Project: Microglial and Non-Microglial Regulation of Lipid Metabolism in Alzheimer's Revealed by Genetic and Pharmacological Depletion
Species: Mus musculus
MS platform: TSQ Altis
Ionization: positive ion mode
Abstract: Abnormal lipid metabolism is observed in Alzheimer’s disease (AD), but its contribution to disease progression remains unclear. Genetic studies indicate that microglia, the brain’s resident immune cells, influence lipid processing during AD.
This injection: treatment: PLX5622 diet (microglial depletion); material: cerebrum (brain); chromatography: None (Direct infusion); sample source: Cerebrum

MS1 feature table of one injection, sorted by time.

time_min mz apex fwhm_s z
12.73 916.1 2.4e5 10 -
12.73 690.3 2.3e5 12 -
12.74 667.4 2.6e5 44 -
12.74 943.6 2.4e5 28 -
12.74 917.1 2.2e5 16 -
12.76 864.4 3.2e5 7 -
12.76 704.2 3.1e5 12 1
12.76 728.3 2.8e5 18 -
12.76 869.9 2.4e5 10 -
12.76 904.3 2.3e5 175 -
12.78 897.9 2.7e5 10 -
12.78 923.8 2.5e5 25 -
12.78 858.8 2.4e5 10 -
12.81 921.0 2.3e5 19 -
12.81 853.2 2.3e5 6 -
12.83 822.3 5.0e5 6 -
12.83 969.5 2.7e5 45 -
12.83 572.9 2.4e5 10 -
12.83 889.7 2.4e5 10 -
12.84 894.7 2.3e5 15 -
